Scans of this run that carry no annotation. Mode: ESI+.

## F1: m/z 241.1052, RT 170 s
Dominant (> 50 %)	105.035, 143.100, 205.037, 95.085, 179.004, 238.047, 223.024, 183.093, 197.013, 133.104, 123.079
Major (15–50 %)	225.061

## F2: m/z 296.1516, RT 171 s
Dominant (> 50 %)	277.155, 279.226, 273.072, 133.091, 193.054, 277.213, 89.059, 181.042, 209.124, 218.111, 183.144, 278.213, 211.045
Major (15–50 %)	163.074

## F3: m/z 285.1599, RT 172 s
Dominant (> 50 %)	133.085, 150.985, 89.064, 197.111, 183.079, 283.149, 151.022, 105.036, 181.049, 265.261, 177.046, 215.024, 129.046, 283.252

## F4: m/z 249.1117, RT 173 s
Dominant (> 50 %)	233.077, 231.131, 189.055, 199.074, 215.019, 217.088, 221.067, 120.043, 211.103, 215.053
Major (15–50 %)	237.068, 88.071, 207.242, 191.854

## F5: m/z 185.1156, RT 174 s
Dominant (> 50 %)	185.113
Minor (4–15 %)	149.097, 166.045, 172.051, 181.029, 169.059, 125.102, 170.055

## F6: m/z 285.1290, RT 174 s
Dominant (> 50 %)	285.133
Major (15–50 %)	177.164, 273.074, 263.079, 173.072, 267.120, 105.033, 222.906, 107.086, 207.098, 258.137, 233.082, 165.085, 158.996

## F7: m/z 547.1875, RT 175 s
Dominant (> 50 %)	337.103
Major (15–50 %)	338.106
Minor (4–15 %)	233.074, 133.087, 177.113, 337.021, 338.057, 89.060, 239.149
Trace (≤ 4 %)	345.059, 268.152, 277.132, 307.112, 339.214

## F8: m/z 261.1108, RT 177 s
Dominant (> 50 %)	227.166, 203.035, 227.138, 225.149, 256.946, 209.157
Major (15–50 %)	197.121, 242.142, 163.118, 227.109, 179.083, 158.056, 155.073, 243.124

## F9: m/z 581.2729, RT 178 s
Dominant (> 50 %)	267.155
Major (15–50 %)	337.107
Minor (4–15 %)	268.162, 265.144
Trace (≤ 4 %)	245.073, 320.115, 269.149, 319.111, 269.170, 341.124, 337.046, 447.083, 322.081, 389.090

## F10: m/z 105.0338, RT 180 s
Dominant (> 50 %)	105.035
Major (15–50 %)	105.063
Minor (4–15 %)	105.011

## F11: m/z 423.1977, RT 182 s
Dominant (> 50 %)	167.068
Major (15–50 %)	193.086, 387.176, 355.157, 163.066, 405.197, 423.198, 233.103
Minor (4–15 %)	168.071, 180.994, 252.077, 219.112, 405.152, 356.161

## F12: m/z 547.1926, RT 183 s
Dominant (> 50 %)	337.102
Major (15–50 %)	338.101
Minor (4–15 %)	233.072, 307.142, 339.113
Trace (≤ 4 %)	531.300, 89.062, 338.003, 223.111, 326.010, 339.081, 217.136, 544.319, 365.139

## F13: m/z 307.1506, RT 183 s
Dominant (> 50 %)	307.150
Minor (4–15 %)	305.130, 149.069, 247.130, 133.068, 107.057, 270.222, 207.140, 289.100, 305.074, 197.023, 205.027, 305.243, 173.082

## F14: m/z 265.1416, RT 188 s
Dominant (> 50 %)	265.138
Major (15–50 %)	249.116, 209.113
Minor (4–15 %)	176.088, 182.102, 234.126, 190.062, 205.085, 231.158, 211.093, 185.106, 198.109, 191.168, 202.070

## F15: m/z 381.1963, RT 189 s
Dominant (> 50 %)	133.088, 188.110, 381.192, 89.062, 177.115
Major (15–50 %)	177.099, 327.177, 120.046, 232.126, 237.094, 280.258, 240.157, 166.085, 150.053

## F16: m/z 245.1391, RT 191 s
Dominant (> 50 %)	203.029, 173.080, 209.117
Major (15–50 %)	167.105, 163.108, 191.096, 139.067, 177.064, 221.072, 227.122
Minor (4–15 %)	181.019, 228.106

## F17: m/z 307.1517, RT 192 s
Dominant (> 50 %)	307.154
Major (15–50 %)	105.032, 261.137, 195.014, 215.015, 247.074, 267.072, 288.868, 145.091
Minor (4–15 %)	266.996, 197.075, 271.047, 305.326, 245.169

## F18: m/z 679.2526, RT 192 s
Dominant (> 50 %)	365.135, 337.105
Major (15–50 %)	366.139
Minor (4–15 %)	338.105, 367.146, 366.104
Trace (≤ 4 %)	335.177, 363.165, 339.061, 336.972, 149.061, 344.082, 105.033, 324.829

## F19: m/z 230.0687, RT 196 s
Dominant (> 50 %)	105.033, 230.069
Major (15–50 %)	212.096, 150.063, 160.992, 215.021, 149.059, 197.010, 178.996, 106.036
Minor (4–15 %)	225.066, 207.051, 198.025, 213.103

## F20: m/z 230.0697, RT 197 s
Dominant (> 50 %)	105.032, 230.070
Major (15–50 %)	215.018, 150.056, 149.054, 212.098, 197.011, 160.991, 207.050, 106.038, 178.999, 163.029
Minor (4–15 %)	213.105, 155.108

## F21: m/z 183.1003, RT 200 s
Dominant (> 50 %)	183.101, 159.976
Major (15–50 %)	95.020, 95.089, 137.136, 177.982, 160.059
Minor (4–15 %)	161.091, 148.122, 156.137, 142.977, 150.073

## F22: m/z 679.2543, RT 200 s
Dominant (> 50 %)	365.137, 337.105
Major (15–50 %)	366.138
Minor (4–15 %)	338.112
Trace (≤ 4 %)	339.105, 267.144, 243.099, 367.141, 365.217, 351.201, 661.319, 257.166, 367.204, 392.947

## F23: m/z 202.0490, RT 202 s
Dominant (> 50 %)	202.049
Minor (4–15 %)	183.120, 165.090, 173.114, 178.992, 155.105

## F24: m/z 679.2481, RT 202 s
Dominant (> 50 %)	365.135, 337.102
Major (15–50 %)	366.138
Minor (4–15 %)	338.109
Trace (≤ 4 %)	337.019, 367.136, 338.076, 369.222, 379.157, 369.168, 665.111, 677.251, 107.047, 339.176

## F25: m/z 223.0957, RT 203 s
Dominant (> 50 %)	163.110, 219.966, 207.139, 151.043
Major (15–50 %)	200.824, 105.033

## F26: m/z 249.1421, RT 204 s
Dominant (> 50 %)	249.144
Minor (4–15 %)	162.057, 214.078, 247.098, 129.049, 191.034, 218.080, 233.149, 220.092, 214.100, 213.149, 160.995, 217.107
Trace (≤ 4 %)	233.120

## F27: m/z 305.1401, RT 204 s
Dominant (> 50 %)	305.138
Minor (4–15 %)	109.100, 231.154, 301.041, 257.182, 303.231, 303.115, 265.206, 287.032
Trace (≤ 4 %)	283.050, 262.828

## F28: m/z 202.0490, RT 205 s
Dominant (> 50 %)	202.047
Minor (4–15 %)	122.048, 105.027, 76.031, 188.069, 184.996, 141.089

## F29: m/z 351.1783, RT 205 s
Dominant (> 50 %)	235.088, 293.135
Major (15–50 %)	289.143, 151.042, 349.169, 212.206, 335.227, 267.196, 333.167, 217.076, 275.129, 294.097, 191.058, 277.108

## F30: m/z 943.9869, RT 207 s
Dominant (> 50 %)	943.996
Major (15–50 %)	549.312, 177.094, 317.208, 605.204, 632.026, 235.109, 503.289
Minor (4–15 %)	402.134, 337.096, 236.092, 329.134, 221.163, 387.221

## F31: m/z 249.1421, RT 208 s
Dominant (> 50 %)	169.117, 198.017, 178.051, 196.998, 207.070, 247.055, 203.884, 123.080, 193.069, 215.120
Major (15–50 %)	225.046, 193.089

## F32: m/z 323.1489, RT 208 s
Dominant (> 50 %)	272.160, 193.187, 130.089, 305.123, 164.042, 169.102, 205.064, 219.183, 248.931, 201.040, 229.083, 207.128, 284.050, 233.072

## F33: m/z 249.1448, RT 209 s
Dominant (> 50 %)	178.982, 191.105, 230.154

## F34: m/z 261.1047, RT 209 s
Dominant (> 50 %)	243.120
Major (15–50 %)	95.078, 221.103, 226.095, 245.122, 189.102, 105.037, 212.139, 255.059, 113.054, 241.192

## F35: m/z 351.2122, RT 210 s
Dominant (> 50 %)	351.217
Major (15–50 %)	233.069, 234.916, 349.196
Minor (4–15 %)	207.139, 105.032, 333.289, 349.113, 285.050, 140.065, 149.060, 332.224, 259.087

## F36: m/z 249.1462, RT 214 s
Dominant (> 50 %)	191.108, 215.029, 195.090, 183.100, 107.085, 207.087, 205.169
Major (15–50 %)	131.000

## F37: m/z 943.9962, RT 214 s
Dominant (> 50 %)	943.992
Major (15–50 %)	157.112, 427.067, 145.104, 97.066, 199.133, 435.024, 649.122, 644.943, 700.126, 280.998, 487.156, 458.316, 779.762

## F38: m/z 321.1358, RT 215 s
Dominant (> 50 %)	321.132
Major (15–50 %)	257.177, 170.937, 135.077, 261.118, 319.211, 207.135, 287.069, 307.031, 319.283
Minor (4–15 %)	319.161, 308.017, 279.121, 205.092

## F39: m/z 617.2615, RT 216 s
Dominant (> 50 %)	617.255
Minor (4–15 %)	133.087, 156.091, 337.078, 338.113, 365.123, 292.197, 89.063, 271.982, 369.065, 471.238, 233.127, 247.111, 305.102

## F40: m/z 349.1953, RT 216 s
Dominant (> 50 %)	305.140, 201.053, 167.069, 276.083, 171.979, 183.105, 99.050, 93.066, 347.131, 347.231, 292.157, 331.191, 333.301, 215.111

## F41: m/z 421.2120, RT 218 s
Dominant (> 50 %)	98.983
Major (15–50 %)	133.091, 419.185, 313.209, 107.045, 232.119, 116.967, 419.246, 149.068, 211.110, 143.115, 207.106, 337.093, 227.185

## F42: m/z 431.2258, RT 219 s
Dominant (> 50 %)	431.229
Major (15–50 %)	177.109
Minor (4–15 %)	133.084, 186.068, 284.181, 239.050, 253.081, 89.063, 196.999, 229.050, 393.216, 414.207, 221.135, 323.112

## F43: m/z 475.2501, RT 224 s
Dominant (> 50 %)	475.246
Major (15–50 %)	89.058
Minor (4–15 %)	233.064, 212.992, 306.090, 186.135, 293.151, 218.131, 265.131, 133.083, 200.088, 303.126, 196.101, 165.056

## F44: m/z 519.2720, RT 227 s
Dominant (> 50 %)	337.109, 453.958, 177.117, 433.936, 307.151
Major (15–50 %)	225.010, 213.098, 89.056, 517.219, 203.061, 395.028, 305.027, 215.122, 379.364

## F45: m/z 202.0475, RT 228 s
Dominant (> 50 %)	202.050
Minor (4–15 %)	160.988, 92.052, 99.078, 147.001, 107.074, 141.051

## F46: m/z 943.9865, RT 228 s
Dominant (> 50 %)	943.990
Major (15–50 %)	651.258, 365.218, 240.088, 113.062, 263.166, 481.307, 437.225, 489.897, 805.610, 161.091, 403.235, 611.417
Minor (4–15 %)	241.135

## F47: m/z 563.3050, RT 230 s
Dominant (> 50 %)	563.303
Minor (4–15 %)	337.104, 338.103, 561.292, 352.132, 251.125, 407.011
Trace (≤ 4 %)	249.138, 561.330, 238.899, 353.168, 380.147, 403.049, 133.090

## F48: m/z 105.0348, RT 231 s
Dominant (> 50 %)	105.035
Major (15–50 %)	105.071

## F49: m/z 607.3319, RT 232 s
Dominant (> 50 %)	607.331
Minor (4–15 %)	337.116
Trace (≤ 4 %)	366.136, 365.137, 267.148, 338.092, 215.129, 295.161, 605.358, 257.065, 308.179, 307.167, 358.989, 217.141

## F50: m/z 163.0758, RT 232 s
Dominant (> 50 %)	163.078
Major (15–50 %)	105.036, 105.023
Minor (4–15 %)	79.018
Trace (≤ 4 %)	105.077

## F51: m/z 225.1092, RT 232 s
Dominant (> 50 %)	183.058, 182.116, 160.973, 105.988, 207.121, 185.057, 140.055, 158.974

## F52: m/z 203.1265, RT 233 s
Dominant (> 50 %)	203.124
Major (15–50 %)	94.074
Minor (4–15 %)	171.107, 200.093, 143.072, 125.092, 158.117, 189.054, 188.140, 184.093, 135.109

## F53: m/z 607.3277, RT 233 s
Dominant (> 50 %)	607.328
Major (15–50 %)	337.106
Minor (4–15 %)	337.081, 569.199, 233.074, 366.125, 338.115, 261.111, 142.894, 135.111, 173.051, 181.114, 262.097, 277.094

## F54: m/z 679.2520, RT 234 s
Dominant (> 50 %)	365.134, 337.102
Major (15–50 %)	366.136
Minor (4–15 %)	338.105
Trace (≤ 4 %)	367.137, 338.046, 337.037, 365.196, 367.209, 339.120, 365.990, 229.121, 243.096, 336.988

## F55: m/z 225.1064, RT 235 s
Dominant (> 50 %)	225.103
Major (15–50 %)	209.154, 183.067, 167.113, 196.126, 221.060
Minor (4–15 %)	165.159

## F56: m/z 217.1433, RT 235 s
Dominant (> 50 %)	106.036, 105.033
Major (15–50 %)	139.066, 174.992, 186.973, 191.114, 105.013, 173.062, 197.008
Minor (4–15 %)	215.029

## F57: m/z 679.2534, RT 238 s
Dominant (> 50 %)	365.135
Major (15–50 %)	337.102, 366.136
Minor (4–15 %)	338.111
Trace (≤ 4 %)	367.165, 367.136, 339.103, 338.058, 271.167, 451.222, 226.106, 640.321, 291.132, 372.051

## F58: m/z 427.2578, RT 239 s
Dominant (> 50 %)	427.257
Minor (4–15 %)	389.201, 390.286, 337.107, 331.157, 133.106, 197.118, 149.134, 255.112, 118.076, 221.123, 265.054, 123.117, 201.054

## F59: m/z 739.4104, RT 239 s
Dominant (> 50 %)	739.406
Minor (4–15 %)	179.107, 161.101, 215.124, 365.136, 251.171, 711.404, 284.208, 158.097, 395.168, 424.194, 149.124, 255.054, 129.060

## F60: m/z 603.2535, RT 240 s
Dominant (> 50 %)	365.136
Major (15–50 %)	261.105, 366.141
Trace (≤ 4 %)	262.115, 367.200, 365.029, 147.036, 262.218, 337.079, 261.180, 261.233, 365.216, 367.115, 438.115

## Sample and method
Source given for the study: environmental samples
MS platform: maXis
Setting: temperate forest facility
Method: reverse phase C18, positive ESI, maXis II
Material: soil swab near human cadaver
Treatment: cadaver decomposition
Project: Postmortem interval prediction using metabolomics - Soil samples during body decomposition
